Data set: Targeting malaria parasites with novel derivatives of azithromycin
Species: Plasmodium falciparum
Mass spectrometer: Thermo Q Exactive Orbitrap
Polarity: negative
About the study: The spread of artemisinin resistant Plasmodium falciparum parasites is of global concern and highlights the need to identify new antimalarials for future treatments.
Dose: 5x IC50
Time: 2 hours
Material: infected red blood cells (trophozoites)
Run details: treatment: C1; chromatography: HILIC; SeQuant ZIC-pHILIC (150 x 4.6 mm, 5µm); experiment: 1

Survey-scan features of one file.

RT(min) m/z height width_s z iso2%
3.65 90.170 8.3e4 11 - -
3.65 804.479 8.1e4 6 - -
3.65 89.613 5.3e4 7 - -
3.67 695.466 2.2e5 11 - -
3.67 901.544 1.9e5 6 - -
3.67 360.238 6.6e4 6 - -
3.67 182.010 5.1e4 9 - -
3.68 756.484 2.2e5 7 - -
3.68 417.263 2.1e5 13 - -
3.68 435.958 1.2e5 11 - -
3.68 91.288 4.2e4 4 - -
3.70 295.264 1.6e5 11 - -
3.70 391.247 1.5e5 13 - -
3.70 171.066 5.0e4 10 - -
3.71 311.169 1.8e5 9 - -
3.73 685.503 1.9e5 5 - -
3.73 679.510 1.5e5 7 - -
3.73 165.041 1.4e5 10 - -
3.73 534.489 5.6e4 7 - -
3.73 224.166 5.2e4 8 - -
3.73 330.253 5.1e4 8 - -
3.75 697.292 1.6e5 9 - -
3.75 659.489 1.6e5 9 - -
3.75 307.264 1.3e5 11 - -
3.76 536.505 2.6e5 12 - -
3.76 656.232 2.0e5 6 - -
3.76 635.490 1.7e5 9 1 -
3.76 644.599 1.6e5 11 - -
3.76 116.934 6.5e4 6 - -
3.78 301.218 2.4e5 9 - -
3.78 646.615 2.0e5 9 - -
3.78 239.060 1.9e5 13 - -
3.78 728.525 1.8e5 15 - -
3.78 681.530 1.8e5 6 - -
3.78 702.510 1.7e5 14 - -
3.78 894.587 1.6e5 9 - -
3.78 94.067 6.4e4 6 - -
3.78 306.253 5.0e4 6 - -
3.79 283.207 2.1e5 9 - -
3.79 304.237 1.7e5 6 - -
3.79 723.513 1.6e5 7 - -
3.79 313.079 1.5e5 12 - -
3.79 896.601 1.3e5 9 - -
3.79 508.473 9.5e4 8 - -
3.81 381.203 1.5e5 6 - -
3.81 239.201 1.4e5 9 - -
3.81 279.160 1.4e5 5 - -
3.81 618.584 1.1e5 7 - -
3.82 312.299 2.4e5 13 - -
3.82 94.179 5.5e4 6 - -
3.84 238.109 7.1e4 7 - -
3.84 93.844 5.0e4 6 - -
3.85 91.289 2.9e5 15 - -
3.85 871.588 2.4e5 13 - -
3.85 768.550 2.3e5 17 - -
3.85 90.953 2.2e5 8 - -
3.85 730.540 1.9e5 10 - -
3.85 91.064 6.2e4 5 - -
3.85 91.400 6.1e4 5 - -
3.87 269.212 2.5e5 14 - -
3.87 270.252 2.5e5 16 - -
3.87 283.210 2.3e5 7 - -
3.87 686.477 2.0e5 21 - -
3.87 91.174 1.6e5 10 - -
3.87 271.228 1.6e5 10 - -
3.87 309.171 1.5e5 5 - -
3.88 193.051 8.3e4 12 - -
3.90 220.147 1.9e5 13 - -
3.90 758.567 1.3e5 11 - -
3.90 200.174 1.2e5 21 - -
3.91 418.318 1.0e5 15 - -
3.91 336.328 9.9e4 8 - -
3.93 804.576 2.3e5 13 - -
3.93 90.953 2.1e5 26 - -
3.93 169.098 2.0e5 10 - -
3.94 659.547 2.9e5 5 - -
3.96 343.171 1.8e5 7 - -
3.97 94.292 6.9e4 16 - -
3.99 91.289 2.8e5 13 - -
3.99 689.495 2.7e5 25 - -
3.99 755.506 2.3e5 21 - -
3.99 283.306 2.2e5 16 - -
3.99 218.986 2.2e5 4 - -
4.00 1088.846 2.3e5 15 - -
4.00 404.310 2.2e5 16 - -
4.00 524.299 1.1e5 15 - -
4.00 286.273 9.3e4 6 - -
4.00 112.985 7.5e4 7 - -
4.02 365.246 9.2e4 24 - -
4.03 850.611 3.0e5 5 - -
4.05 371.280 2.9e5 13 - -
4.05 205.160 2.1e5 17 - -
4.05 301.239 1.9e5 15 - -
4.05 770.504 1.0e5 5 - -
4.05 253.144 9.3e4 11 - -
4.05 145.051 8.4e4 15 - -
4.07 807.561 2.6e5 30 - -
4.07 671.464 8.8e4 8 - -
4.07 88.062 6.9e4 21 - -
4.08 761.542 2.9e5 8 - -
4.08 184.968 2.4e5 33 - -
4.08 114.936 1.9e5 8 - -
4.10 402.295 2.3e5 18 - -
4.10 832.575 2.0e5 8 - -
4.10 336.328 9.8e4 16 - -
4.10 836.539 8.3e4 8 - -
4.11 751.548 2.3e5 6 - -
4.11 619.289 1.7e5 13 - -
4.11 789.546 1.5e5 10 - -
4.11 451.361 9.3e4 12 - -
4.11 280.237 8.1e4 6 - -
4.13 567.365 2.5e5 9 - -
4.13 169.123 2.4e5 13 - -
4.13 812.541 1.6e5 9 - -
4.13 298.943 1.6e5 8 - -
4.13 93.733 8.7e4 5 - -
4.13 867.561 8.4e4 22 - -
4.13 91.400 6.2e4 32 - -
4.14 93.847 1.2e5 4 - -
4.14 239.141 8.6e4 5 - -
4.14 679.505 7.8e4 13 - -
4.14 902.538 7.6e4 21 - -
4.16 283.192 2.1e5 27 - -
4.16 835.596 1.6e5 34 - -
4.16 312.299 1.4e5 19 - -
4.16 865.590 1.4e5 6 - -
4.16 267.234 7.6e4 27 - -
4.16 193.051 5.6e4 4 - -
4.16 94.292 5.5e4 24 - -
4.17 735.531 2.8e5 17 - -
4.17 764.575 2.5e5 24 - -
4.17 571.289 2.4e5 7 - -
4.19 673.484 2.0e5 14 - -
4.19 286.273 1.9e5 5 - -
4.20 745.561 1.4e5 25 - -
4.22 804.576 8.4e4 10 - -
4.23 796.561 2.1e5 8 - -
4.23 201.113 1.7e5 5 - -
4.23 686.477 1.6e5 3 - -
4.23 283.306 1.4e5 6 - -
4.25 177.092 2.7e5 23 - -
4.25 283.212 2.1e5 12 - -
4.25 905.611 2.0e5 10 - -
4.25 239.141 1.5e5 11 - -
4.25 331.276 1.5e5 22 - -
4.25 94.068 6.2e4 20 - -
4.26 723.512 7.8e4 10 - -
4.28 93.737 2.9e5 34 - -
4.28 91.174 1.6e5 38 - -
4.28 543.393 1.5e5 16 - -
4.28 93.848 1.4e5 19 - -
4.28 835.529 1.4e5 24 - -
4.29 311.140 1.7e5 10 - -
4.29 612.389 7.9e4 17 - -
4.29 115.077 6.6e4 13 - -
4.31 583.345 2.4e5 9 - -
4.31 500.279 2.3e5 12 - -
4.31 165.041 7.3e4 7 - -
4.31 303.234 5.6e4 8 - -
4.32 861.551 1.4e5 12 - -
4.32 498.263 7.1e4 8 - -
4.32 92.067 6.0e4 5 - -
4.32 125.900 4.2e4 4 - -
4.34 476.279 1.9e5 12 - -
4.34 347.281 1.7e5 14 - -
4.34 780.536 1.5e5 14 - -
4.34 208.062 1.5e5 5 - -
4.34 728.523 1.3e5 26 - -
4.34 758.572 1.1e5 8 - -
4.34 418.318 5.9e4 8 - -
4.35 90.953 1.6e5 11 - -
4.35 255.126 1.2e5 16 - -
4.35 241.145 4.8e4 11 - -
4.37 872.598 1.9e5 12 - -
4.37 568.365 1.5e5 12 - -
4.37 277.144 1.3e5 22 - -
4.37 687.579 7.9e4 5 - -
4.37 777.566 6.8e4 12 - -
4.37 464.314 6.2e4 11 - -
4.37 157.051 5.9e4 11 - -
4.38 906.604 2.1e5 18 - -
4.38 540.331 1.9e5 9 - -
4.38 238.108 8.2e4 22 - -
4.38 301.239 7.6e4 5 - -
4.40 343.171 5.6e4 9 - -
4.42 580.326 2.2e5 19 - -
4.42 448.307 1.9e5 7 - -
4.42 480.310 1.6e5 10 - -
4.42 91.286 6.9e4 6 - -
4.43 242.176 1.7e5 8 - -
4.43 277.157 9.9e4 9 - -
4.45 804.581 1.6e5 5 - -
4.46 874.675 1.9e5 13 - -
4.46 436.284 5.4e4 13 - -
4.48 283.232 2.5e5 15 - -
4.48 526.315 1.9e5 14 - -
4.48 409.237 6.6e4 13 - -
4.48 512.304 6.2e4 14 - -
4.49 283.238 1.9e5 12 - -
4.49 381.203 1.7e5 26 - -
